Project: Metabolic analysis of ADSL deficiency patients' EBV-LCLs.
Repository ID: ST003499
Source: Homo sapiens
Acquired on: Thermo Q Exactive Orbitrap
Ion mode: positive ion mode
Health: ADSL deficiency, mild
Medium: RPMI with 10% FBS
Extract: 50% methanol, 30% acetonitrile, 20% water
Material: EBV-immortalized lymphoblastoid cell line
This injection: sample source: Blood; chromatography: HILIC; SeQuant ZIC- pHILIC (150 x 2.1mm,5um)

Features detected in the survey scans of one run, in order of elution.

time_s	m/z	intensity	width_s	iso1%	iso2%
689	146.092	1.8e5	47	-	-
689	212.081	1.4e5	23	-	-
689	117.066	1.2e5	48	-	-
689	130.123	1.2e5	65	-	-
689	208.108	1.1e5	63	-	-
689	332.562	1.1e5	15	-	-
689	117.074	8.9e4	8	-	-
689	155.054	8.4e4	10	-	-
689	237.196	8.1e4	20	-	-
690	126.137	1.4e5	41	-	-
690	166.064	1.2e5	32	-	-
690	162.929	1.1e5	15	-	-
690	206.140	9.8e4	14	-	-
690	280.165	9.5e4	46	-	-
690	184.980	9.2e4	6	-	-
690	171.120	8.9e4	41	-	-
691	489.115	6.3e5	10	27	-
691	98.984	3.8e5	15	-	-
691	235.913	2.4e5	82	-	-
691	332.185	2.2e5	388	-	-
691	309.204	1.6e5	34	-	-
691	235.154	1.0e5	60	-	-
691	228.269	9.8e4	20	-	-
691	133.061	8.5e4	19	-	-
691	136.950	8.2e4	9	-	-
691	308.886	8.0e4	11	-	-
691	318.900	7.9e4	16	-	-
692	171.076	1.9e5	28	-	-
692	151.123	1.6e5	114	-	-
692	193.134	1.3e5	388	-	-
692	173.081	1.0e5	24	-	-
692	242.158	9.6e4	33	-	-
692	125.084	9.0e4	61	-	-
694	136.097	6.7e5	10	-	-
694	325.043	3.6e5	11	-	-
695	560.079	2.5e5	10	-	-
695	431.073	1.6e5	11	-	-
695	296.918	9.8e4	11	-	-
695	158.173	9.5e4	41	-	-
696	610.183	1.1e5	57	-	-
696	191.066	1.1e5	8	-	-
696	276.107	8.9e4	30	-	-
696	208.128	8.8e4	87	-	-
697	88.076	9.0e5	10	-	-
697	234.065	1.4e5	23	-	-
697	235.076	8.8e4	34	-	-
697	302.063	8.7e4	16	-	-
697	301.070	8.1e4	9	-	-
699	405.199	3.8e5	41	22	-
699	212.109	9.9e4	42	-	-
700	228.084	1.4e5	23	-	-
700	157.029	1.1e5	38	-	-
700	252.159	8.3e4	11	-	-
700	184.133	8.0e4	29	-	-
701	275.104	7.8e5	41	-	-
701	203.053	6.1e5	13	-	-
701	244.079	4.3e5	15	-	-
701	212.127	2.3e5	29	-	-
701	143.118	2.2e5	142	-	-
701	144.085	1.8e5	114	-	-
701	298.097	1.8e5	15	-	-
701	184.066	1.8e5	5	-	-
701	190.098	1.7e5	125	-	-
701	250.093	1.5e5	9	-	-
701	213.123	1.2e5	223	-	-
701	209.069	1.1e5	18	-	-
701	103.087	1.0e5	33	-	-
701	215.103	1.0e5	37	-	-
701	225.123	9.4e4	32	-	-
701	178.107	8.4e4	73	-	-
701	293.084	8.3e4	9	-	-
701	140.021	8.2e4	42	-	-
703	157.170	9.0e5	38	-	-
703	193.095	7.9e5	15	11	-
703	138.055	7.5e5	10	-	-
703	652.052	5.6e5	10	20	-
703	422.036	5.1e5	10	-	-
703	261.121	4.4e5	42	-	-
703	123.092	3.1e5	17	-	-
703	212.087	3.0e5	55	-	-
703	162.113	3.0e5	5	-	-
703	405.009	2.4e5	9	-	-
703	313.176	2.4e5	53	-	-
703	144.066	2.3e5	18	-	-
703	239.148	2.2e5	387	-	-
703	169.058	1.9e5	11	-	-
703	114.066	1.7e5	24	-	-
703	106.086	1.7e5	71	-	-
703	168.069	1.5e5	11	-	-
703	226.068	1.5e5	38	-	-
703	162.984	1.5e5	39	-	-
703	140.068	1.4e5	15	-	-
703	149.100	1.3e5	327	-	-
703	117.074	1.2e5	10	-	-
703	269.111	1.2e5	24	-	-
703	203.103	1.2e5	56	-	-
703	468.389	1.1e5	62	-	-
703	205.118	1.0e5	62	-	-
703	96.044	9.8e4	22	-	-
703	290.161	9.7e4	27	-	-
703	425.044	9.6e4	19	-	-
703	286.201	8.6e4	53	-	-
703	158.118	8.4e4	94	-	-
703	155.118	8.2e4	16	-	-
704	183.110	4.4e5	11	-	-
704	674.034	2.7e5	10	17	-
704	168.066	1.6e5	14	-	-
704	271.166	1.2e5	57	-	-
705	240.170	8.3e4	33	-	-
705	115.075	8.2e4	53	-	-
706	161.129	3.0e5	15	-	-
706	190.050	1.2e5	60	-	-
706	270.181	1.1e5	38	-	-
706	358.050	9.4e4	29	-	-
706	109.101	8.0e4	13	-	-
708	236.149	1.0e5	55	-	-
709	168.946	3.1e5	14	-	-
709	324.059	2.8e5	11	-	-
709	615.154	2.0e5	9	-	-
709	137.984	1.7e5	38	-	-
709	274.092	1.3e5	10	-	-
709	239.089	1.0e5	32	-	-
710	231.124	3.8e5	243	-	-
710	234.918	3.2e5	14	-	-
710	249.134	1.9e5	94	-	-
710	112.051	1.8e5	37	-	-
710	274.910	1.5e5	32	-	-
710	292.102	1.4e5	9	-	-
710	203.956	1.2e5	32	-	-
710	237.170	1.1e5	20	-	-
710	175.108	9.0e4	43	-	-
710	318.900	8.2e4	8	-	-
711	146.165	3.9e5	39	-	-
711	160.181	2.2e5	34	-	-
711	111.067	2.1e5	44	-	-
711	87.092	1.6e5	29	-	-
711	268.893	1.4e5	15	-	-
711	520.333	1.0e5	84	-	-
711	92.071	8.2e4	35	-	-
713	105.042	3.3e5	43	-	-
713	202.922	2.8e5	14	-	-
713	89.071	2.0e5	25	-	-
713	127.087	1.9e5	56	-	-
713	296.918	1.1e5	9	-	-
713	105.954	9.7e4	104	-	-
713	141.051	9.1e4	31	-	-
714	349.054	4.7e5	10	-	-
714	207.972	2.7e5	6	-	-
714	137.046	2.5e5	11	-	-
714	147.984	1.3e5	139	-	-
714	371.036	1.1e5	8	-	-
714	113.071	8.8e4	67	-	-
715	164.067	4.1e5	56	-	-
715	185.990	3.3e5	9	-	-
715	295.150	1.2e5	8	-	-
715	348.990	1.2e5	18	-	-
715	101.107	9.9e4	51	-	-
715	226.904	8.3e4	9	-	-
715	212.011	7.9e4	19	-	-
717	164.930	4.1e5	6	-	-
717	305.949	1.7e5	5	-	-
717	205.035	1.3e5	11	-	-
717	220.004	8.1e4	8	-	-
718	164.008	4.3e5	11	-	-
718	335.074	3.3e5	9	-	-
718	218.125	2.6e5	9	-	-
718	145.134	2.0e5	82	-	-
718	283.967	2.0e5	6	-	-
718	559.158	1.7e5	4	-	-
718	148.087	1.3e5	128	-	-
718	382.866	1.1e5	5	-	-
718	179.107	1.0e5	57	-	-
718	148.080	9.8e4	24	-	-
718	231.134	9.7e4	58	-	-
718	153.066	8.6e4	48	-	-
718	112.076	8.6e4	277	-	-
719	639.124	1.9e5	6	-	-
719	380.858	1.6e5	9	-	-
719	268.104	8.7e4	15	-	-
719	211.108	8.6e4	46	-	-
719	210.113	8.1e4	72	-	-
720	293.098	1.6e5	22	-	-
720	120.066	1.6e5	51	-	-
720	198.112	1.5e5	400	-	-
720	139.050	1.5e5	123	-	-
720	310.087	1.3e5	14	-	-
722	167.082	1.4e5	205	-	-
722	141.066	1.3e5	395	-	-
722	228.123	1.3e5	271	-	-
722	212.082	1.2e5	25	-	-
722	196.097	8.7e4	46	-	-
723	212.061	9.1e4	13	-	-
725	176.961	2.7e5	46	-	-
725	324.059	2.4e5	22	-	-
725	256.928	1.8e5	25	-	-
728	373.911	2.3e5	34	-	-
728	171.040	1.3e5	9	-	-
728	300.983	1.2e5	29	-	-
729	450.018	3.0e5	17	-	-
729	316.961	2.4e5	38	-	-
729	353.921	1.8e5	30	-	-
729	414.884	1.3e5	38	-	-
729	166.086	1.2e5	284	-	-
730	438.842	6.2e5	38	-	-
730	416.860	4.2e5	29	-	-
730	414.896	1.3e5	37	-	-
732	184.048	1.7e5	10	-	-
732	243.026	8.8e4	8	-	-
734	98.984	6.5e5	20	-	-
734	336.894	4.1e5	28	-	-
734	433.887	2.6e5	32	-	-
736	203.007	1.7e5	52	-	-
736	218.943	1.1e5	33	-	-
736	217.988	8.3e4	27	-	-
737	229.045	8.6e5	9	9	-
737	447.068	6.2e5	10	17	-
737	188.958	1.2e5	49	-	-
737	175.083	1.1e5	8	-	-
737	236.995	9.0e4	24	-	-
738	260.011	2.1e5	67	-	-
738	116.011	1.1e5	20	-	-
738	357.934	1.1e5	20	-	-
739	430.862	1.9e5	38	-	-
739	191.066	1.8e5	8	-	-
739	110.060	1.4e5	62	-	-
739	196.961	9.9e4	23	-	-
739	223.133	9.4e4	34	-	-
739	528.839	9.1e4	39	-	-
739	190.957	9.0e4	57	-	-
741	183.975	2.8e5	186	-	-
741	153.091	8.8e4	89	-	-
743	128.107	8.4e4	44	-	-
744	105.104	4.9e5	14	-	-
744	207.159	1.9e5	392	-	-
744	712.293	1.8e5	10	-	-
744	250.988	1.7e5	61	-	-
746	460.824	2.8e5	48	-	-
746	358.876	2.4e5	53	-	-
746	391.284	1.8e5	393	-	-
746	275.934	1.5e5	30	-	-
746	140.071	1.3e5	160	-	-
746	168.066	1.1e5	68	-	-
746	181.122	8.8e4	41	-	-
746	116.107	8.3e4	13	-	-
747	104.119	4.7e5	16	-	-
747	104.098	3.0e5	5	-	-
748	104.111	6.6e5	10	-	-
748	104.112	3.2e5	13	-	-
748	105.113	2.8e5	5	-	-
748	104.137	2.6e5	13	-	-
748	106.111	2.2e5	16	-	-
748	106.114	1.8e5	14	-	-
748	104.113	1.7e5	11	-	-
748	199.180	8.1e4	15	-	-
749	618.199	5.7e5	29	-	-
749	617.697	3.8e5	5	-	-
749	273.037	2.4e5	11	-	-
749	712.008	2.0e5	26	-	-
749	104.079	2.0e5	11	-	-
749	830.339	1.5e5	11	82	-
749	567.062	9.6e4	8	-	-
751	405.009	8.4e5	10	8	-
751	218.984	4.3e5	56	-	-
751	589.044	2.9e5	11	-	-
751	291.047	1.1e5	8	-	-
751	665.038	1.0e5	9	-	-
751	611.025	9.9e4	6	-	-
751	482.806	9.1e4	40	-	-
751	226.107	8.7e4	94	-	-
752	212.106	1.9e5	37	-	-
752	271.166	8.8e4	53	-	-
752	134.118	8.5e4	49	-	-
752	101.107	7.9e4	32	-	-
753	720.078	1.2e5	13	-	-
755	706.082	6.2e5	24	-	-
755	766.777	2.0e5	16	-	-
755	706.655	1.9e5	20	-	-
755	830.507	1.7e5	13	-	-
755	185.092	1.2e5	310	-	-
755	133.061	8.1e4	59	-	-
756	618.073	8.7e5	25	-	-
756	291.130	4.4e5	10	-	-
756	212.127	1.7e5	15	-	-
756	177.051	1.5e5	7	-	-
756	823.428	1.4e5	21	-	-
756	134.045	1.3e5	16	-	-
756	267.159	1.0e5	38	-	-
757	238.092	3.0e5	13	-	-
757	706.512	2.6e5	23	-	-
757	188.092	2.2e5	397	-	-
757	338.902	2.1e5	56	-	-
757	618.574	1.5e5	19	-	-
758	617.823	7.5e5	21	50	-
758	712.150	1.7e5	15	-	-
758	436.879	1.2e5	53	-	-
758	232.118	1.0e5	247	-	-
758	205.118	9.6e4	222	-	-
758	251.164	8.4e4	39	-	-
760	706.225	7.0e5	24	-	-
760	706.369	4.8e5	23	-	-
760	364.065	4.1e5	11	-	-
760	618.449	3.1e5	16	-	-
760	705.796	2.4e5	26	37	-
760	152.057	1.3e5	9	-	-
760	124.076	7.9e4	81	-	-
761	766.623	1.6e5	37	-	-
761	174.076	1.2e5	280	-	-
762	240.925	3.7e5	72	-	-
762	260.197	2.2e5	13	-	-
762	138.091	8.2e4	21	-	-
763	823.928	1.9e5	23	-	-
763	619.948	1.5e5	20	-	-
763	303.047	8.4e4	14	-	-
765	391.109	1.3e5	10	-	-
765	830.424	1.3e5	23	-	-
765	478.835	1.2e5	32	-	-
765	252.159	8.8e4	222	-	-
765	262.144	8.3e4	21	-	-
765	177.087	8.3e4	37	-	-
766	374.107	7.1e5	11	-	-
766	705.939	4.9e5	23	-	-
766	109.076	2.7e5	18	-	-
766	830.674	1.7e5	11	-	-
766	766.931	1.5e5	22	-	-
766	199.108	1.3e5	393	-	-
767	823.762	2.3e5	23	-	-
767	380.858	1.7e5	35	-	-
767	122.071	1.6e5	24	-	-
767	247.128	1.0e5	144	-	-
767	556.838	9.3e4	28	-	-
767	452.843	8.7e4	35	-	-
767	397.096	8.4e4	6	-	-
767	162.984	8.4e4	23	-	-
768	360.884	2.2e5	39	-	-
768	458.861	1.9e5	30	-	-
768	484.276	1.5e5	10	-	-
768	243.072	1.1e5	9	-	-
770	823.594	2.0e5	30	-	-
770	258.663	1.5e5	15	-	-
770	144.048	1.0e5	24	-	-
770	140.082	9.5e4	21	-	-
770	288.253	9.3e4	54	-	-
771	405.009	2.3e5	15	-	-
771	206.102	1.3e5	133	-	-
772	277.103	3.9e5	10	-	-
772	426.991	1.4e5	15	-	-
772	766.698	1.4e5	19	-	-
772	708.511	1.1e5	5	-	-
772	154.044	8.5e4	99	-	-
773	422.036	6.4e5	15	-	-
773	744.083	1.7e5	13	-	-
773	229.118	1.3e5	99	-	-
773	845.085	9.2e4	13	-	-
776	139.087	3.5e5	15	-	-
776	500.817	1.0e5	33	-	-
776	153.066	9.9e4	198	-	-
777	300.202	2.4e5	403	-	-
777	212.105	1.8e5	9	-	-
777	205.155	1.1e5	23	-	-
777	244.118	1.1e5	118	-	-
780	262.907	6.9e5	110	-	-
780	382.866	2.5e5	87	-	-
780	191.111	2.2e5	74	-	-
780	480.843	1.2e5	20	-	-
781	621.068	6.6e5	39	-	-
781	98.984	3.2e5	11	-	-
781	264.159	8.7e4	83	-	-
782	613.159	3.9e5	11	-	-
782	307.083	2.6e5	9	-	-
782	712.006	1.8e5	19	-	-
782	134.118	1.7e5	18	-	-
782	844.918	1.4e5	24	-	-
782	766.854	1.3e5	11	-	-
782	212.178	8.5e4	28	-	-
782	183.113	7.9e4	23	-	-
784	827.754	8.8e5	33	-	-
784	828.757	7.6e5	32	-	-
784	723.931	2.6e5	30	-	-
784	724.360	1.7e5	29	-	-
784	212.081	1.6e5	30	-	-
784	218.102	1.3e5	315	-	-
784	280.164	1.3e5	181	-	-
784	832.253	1.1e5	23	-	-
785	831.752	2.1e5	30	-	-
785	699.641	2.1e5	24	-	-
785	703.786	1.4e5	8	-	-
785	78.881	1.2e5	28	-	-
785	699.925	1.2e5	9	-	-
785	699.498	1.1e5	23	-	-
785	816.078	8.2e4	9	-	-
786	525.030	2.4e5	18	-	-
786	844.251	1.8e5	22	145	-
786	724.216	1.7e5	16	-	-
786	820.585	1.3e5	9	-	-
786	78.897	1.2e5	29	-	-
786	212.011	1.1e5	48	-	-
786	707.502	1.1e5	29	-	-
786	78.865	9.6e4	27	-	-
786	713.216	9.3e4	6	-	-
786	724.504	9.2e4	19	-	-
